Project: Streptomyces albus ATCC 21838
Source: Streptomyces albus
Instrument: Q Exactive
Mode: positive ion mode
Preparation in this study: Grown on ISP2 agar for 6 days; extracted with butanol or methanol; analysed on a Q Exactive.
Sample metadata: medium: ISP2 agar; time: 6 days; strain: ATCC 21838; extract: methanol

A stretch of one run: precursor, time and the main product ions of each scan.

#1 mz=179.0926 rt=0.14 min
m/z|rel. int.
81.070|3
84.938|5
95.086|4
96.938|8
102.948|7
105.070|3
114.948|6
132.960|5
134.956|7
137.965|15
139.982|28
140.951|12
142.967|4
146.974|3
150.951|5
152.967|3
155.975|100
161.096|14

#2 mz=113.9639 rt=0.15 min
m/z|rel. int.
90.948|100
96.081|4
108.958|5
113.964|90

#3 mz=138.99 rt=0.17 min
m/z|rel. int.
97.960|14
114.971|4
115.970|100
116.972|6
121.029|14

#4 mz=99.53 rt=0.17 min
m/z|rel. int.
80.946|29
81.071|32
81.946|4
83.086|4
87.005|10
88.005|100
97.010|34

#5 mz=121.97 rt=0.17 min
m/z|rel. int.
80.946|100
98.956|24
116.966|100

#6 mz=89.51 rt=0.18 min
m/z|rel. int.
87.005|100

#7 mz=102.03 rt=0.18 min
m/z|rel. int.
83.930|6
84.053|10
85.029|6
88.024|32
91.001|10
97.008|100
99.007|6

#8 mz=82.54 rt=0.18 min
m/z|rel. int.
80.035|100
82.538|16

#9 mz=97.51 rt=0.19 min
m/z|rel. int.
86.007|100
88.953|5
90.948|22

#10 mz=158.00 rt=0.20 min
m/z|rel. int.
97.008|31
102.092|14
106.992|94
111.968|9
125.003|100
158.003|5

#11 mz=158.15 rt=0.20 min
m/z|rel. int.
97.008|29
102.092|15
106.992|91
111.968|7
125.003|100
158.154|66

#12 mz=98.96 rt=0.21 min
m/z|rel. int.
80.946|52
81.070|27
87.005|100
88.005|9
90.948|10
96.010|5
97.010|5
98.956|11

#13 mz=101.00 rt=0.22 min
m/z|rel. int.
82.942|13
83.050|100
84.090|3
89.002|33
90.001|4
98.008|13

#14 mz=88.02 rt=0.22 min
m/z|rel. int.
86.008|100
88.022|77

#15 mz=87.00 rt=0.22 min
m/z|rel. int.
87.005|100
87.045|56
87.092|3

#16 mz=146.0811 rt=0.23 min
m/z|rel. int.
82.066|2
83.050|11
84.045|26
84.081|17
85.029|23
86.061|2
87.044|2
88.040|4
90.063|4
91.071|1
97.029|6
99.044|9
100.076|10
110.060|7
111.044|9
118.968|4
128.071|8
146.081|100

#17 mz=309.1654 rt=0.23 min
m/z|rel. int.
83.050|6
84.081|7
100.076|7
110.060|10
111.044|8
125.071|6
128.071|30
130.086|6
146.081|100
164.092|33
187.108|27
200.091|9
212.092|7
225.123|18
256.118|8
273.144|11
274.128|25
292.139|12

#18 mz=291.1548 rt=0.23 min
m/z|rel. int.
100.076|8
110.060|14
111.044|10
125.071|9
128.071|33
138.055|8
146.081|100
151.087|7
152.070|8
169.097|7
182.081|6
187.108|32
200.092|12
212.092|12
256.118|12
273.144|9
274.128|32
291.155|13

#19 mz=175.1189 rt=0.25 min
m/z|rel. int.
84.081|5
112.087|6
114.103|2
115.087|4
116.071|54
130.086|6
130.097|20
157.108|5
158.092|23
175.119|100

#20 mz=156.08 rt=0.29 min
m/z|rel. int.
83.050|4
83.061|4
95.061|6
110.072|100
112.053|6
130.063|3
156.077|26

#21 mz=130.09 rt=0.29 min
m/z|rel. int.
84.045|48
84.081|100
130.086|50

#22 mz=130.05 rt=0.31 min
m/z|rel. int.
84.045|53
84.081|100
130.050|10

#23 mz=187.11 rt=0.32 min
m/z|rel. int.
116.071|100
141.102|6
187.108|51

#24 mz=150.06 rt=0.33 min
m/z|rel. int.
84.045|5
87.027|8
102.055|25
104.053|100
133.032|76
150.058|16

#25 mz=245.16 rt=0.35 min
m/z|rel. int.
84.045|7
84.081|7
112.051|4
113.035|9
115.087|11
116.071|18
125.035|4
130.050|7
140.071|8
157.097|8
158.081|33
175.107|4
181.097|8
185.092|8
203.151|14
209.056|5
227.101|6
245.161|100

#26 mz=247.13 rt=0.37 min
m/z|rel. int.
84.045|5
84.081|3
86.097|100
118.087|5
130.050|14
142.086|21
148.060|5
183.113|13
187.108|5
211.108|4
229.118|6

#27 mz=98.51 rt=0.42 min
m/z|rel. int.
80.946|5
81.070|7
87.005|100
90.948|10
96.010|4

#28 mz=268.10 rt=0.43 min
m/z|rel. int.
117.055|4
120.081|10
121.084|14
136.062|55
152.057|100

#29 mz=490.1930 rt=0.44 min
m/z|rel. int.
85.029|13
97.029|8
116.071|7
120.081|23
127.039|10
132.081|14
145.050|5
148.060|7
166.086|43
178.086|18
198.091|3
215.139|7
244.097|24
246.112|7
264.123|40
282.133|6
292.118|74
310.128|100

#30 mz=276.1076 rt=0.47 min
m/z|rel. int.
84.045|4
86.097|3
96.045|4
98.061|5
126.055|18
138.055|100
144.066|21
168.066|12
173.129|4
186.076|6
259.144|7

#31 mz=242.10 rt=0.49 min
m/z|rel. int.
84.081|8
86.097|5
112.037|4
129.102|4
141.102|12
153.052|3
169.097|4
197.165|16
224.089|4
225.160|100
242.100|27

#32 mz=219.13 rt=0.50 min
m/z|rel. int.
86.097|59
87.056|5
115.007|7
128.107|4
132.102|100
133.017|16
151.028|4
173.128|63
191.059|23
201.123|9
209.070|5
219.133|13

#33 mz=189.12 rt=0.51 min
m/z|rel. int.
84.081|5
86.097|100
126.091|5
132.102|74
143.118|83

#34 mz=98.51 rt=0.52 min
m/z|rel. int.
80.945|7
81.070|6
87.005|100
90.948|9
96.010|7

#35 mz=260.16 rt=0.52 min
m/z|rel. int.
83.061|24
84.045|28
84.081|14
86.097|55
101.071|9
129.066|10
129.102|7
132.102|48
141.065|5
141.102|5
143.118|50
171.112|5
196.145|19
197.092|6
197.128|66
213.986|5
242.150|100
243.134|23

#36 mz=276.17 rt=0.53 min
m/z|rel. int.
84.081|13
86.097|4
91.055|5
112.076|4
120.081|11
129.102|8
130.065|3
138.055|7
175.087|14
203.081|8
231.149|18
259.144|100
276.170|28

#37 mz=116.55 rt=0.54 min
m/z|rel. int.
80.946|11
82.018|10
84.063|6
91.023|5
93.037|5
96.034|36
105.039|100
114.044|19
115.007|29

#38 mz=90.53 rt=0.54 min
m/z|rel. int.
84.946|4
87.005|6
88.005|100
88.024|25

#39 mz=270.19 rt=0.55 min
m/z|rel. int.
157.108|3
182.165|3
183.149|14
210.160|4
211.144|100
225.171|3
242.197|3
253.166|21
270.192|94

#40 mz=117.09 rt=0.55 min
m/z|rel. int.
80.946|46
84.961|5
96.034|39
98.956|7
99.044|8
105.039|100
114.044|17
115.007|39

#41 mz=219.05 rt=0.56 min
m/z|rel. int.
86.097|6
112.991|13
115.007|15
120.081|3
131.002|12
132.102|8
133.017|32
151.028|9
158.096|3
171.033|14
173.048|11
173.128|5
175.123|6
189.043|47
191.059|100
207.054|8
209.070|18
219.054|28

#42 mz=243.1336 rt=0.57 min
m/z|rel. int.
84.045|59
84.081|5
86.097|100
116.071|7
129.066|9
129.102|3
132.102|72
141.066|8
197.128|55
226.163|11
243.134|9

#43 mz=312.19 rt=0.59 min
m/z|rel. int.
116.071|25
169.133|100
180.088|4
197.128|23
213.124|3
215.139|4

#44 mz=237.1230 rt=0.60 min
m/z|rel. int.
84.081|19
86.097|5
94.065|10
120.081|16
123.055|10
129.103|8
136.075|4
146.060|7
148.112|100
158.096|19
163.086|10
163.123|5
175.123|94
176.107|9
191.082|4
219.112|5
237.123|38

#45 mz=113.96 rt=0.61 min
m/z|rel. int.
86.061|4
90.948|100
91.058|6
96.081|4
108.959|7
113.964|57

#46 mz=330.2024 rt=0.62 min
m/z|rel. int.
84.081|3
86.097|36
116.071|46
142.123|8
183.149|10
187.108|4
187.144|15
199.107|8
211.143|5
215.139|6
217.118|100
227.102|3

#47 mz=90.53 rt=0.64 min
m/z|rel. int.
87.004|6
88.005|100
88.024|36

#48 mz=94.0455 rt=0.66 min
m/z|rel. int.
80.035|15
82.014|100
94.042|11

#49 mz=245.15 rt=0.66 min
m/z|rel. int.
84.045|5
84.081|100
86.061|7
86.097|18
101.108|8
112.076|5
129.102|53
130.065|5
130.086|22
140.107|15
147.113|14
181.133|8
182.117|6
199.144|7
245.149|32

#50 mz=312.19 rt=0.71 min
m/z|rel. int.
84.082|4
86.097|4
110.072|4
116.071|29
169.133|100
197.128|27
213.123|24
215.138|4

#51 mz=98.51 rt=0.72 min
m/z|rel. int.
80.946|14
81.070|4
87.005|100
90.948|8
96.010|8

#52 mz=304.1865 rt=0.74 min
m/z|rel. int.
83.061|5
86.097|34
100.076|26
101.071|10
110.060|9
111.117|5
127.050|5
127.086|13
132.102|24
145.060|6
145.097|100
155.081|5
173.092|33
187.144|5
197.128|9
203.139|7
233.149|14
243.133|7

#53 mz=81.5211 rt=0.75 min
m/z|rel. int.
81.018|91
81.034|41
81.046|7
81.070|100
81.945|4

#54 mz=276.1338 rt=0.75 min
m/z|rel. int.
84.081|8
86.097|13
88.040|8
99.055|5
116.071|5
120.081|9
129.102|12
130.065|23
132.081|28
138.055|8
144.081|57
159.092|100
170.060|26
188.070|71
205.097|26
217.097|4
259.108|48
276.133|6

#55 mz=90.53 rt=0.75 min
m/z|rel. int.
84.946|7
87.004|9
88.005|100
88.024|24

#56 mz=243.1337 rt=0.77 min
m/z|rel. int.
84.045|36
84.081|11
86.097|91
98.060|24
116.071|8
120.081|3
121.065|24
123.092|4
126.055|19
129.066|41
129.102|5
130.086|7
132.102|10
141.066|6
169.133|8
197.128|100
225.123|17
243.134|9

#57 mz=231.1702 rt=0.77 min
m/z|rel. int.
84.081|5
86.097|71
132.102|100
185.165|15
231.170|25

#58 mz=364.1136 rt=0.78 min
m/z|rel. int.
86.097|5
99.044|7
116.071|4
120.081|3
187.050|3
217.130|6
230.056|100
346.103|15
364.114|87

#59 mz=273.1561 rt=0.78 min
m/z|rel. int.
84.081|6
86.061|5
86.097|9
110.071|3
116.071|3
128.082|21
129.102|4
139.123|4
156.077|21
167.118|27
168.102|8
174.087|100
210.123|5
213.123|61
214.107|11
255.145|8
273.155|56

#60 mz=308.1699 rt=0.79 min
m/z|rel. int.
116.966|26
120.081|5
130.982|6
171.013|14
173.029|62
185.029|6
187.044|13
199.044|5
209.065|16
211.080|12
227.076|17
229.091|66
241.091|6
243.107|29
251.112|21
281.123|6
283.138|17
285.154|100
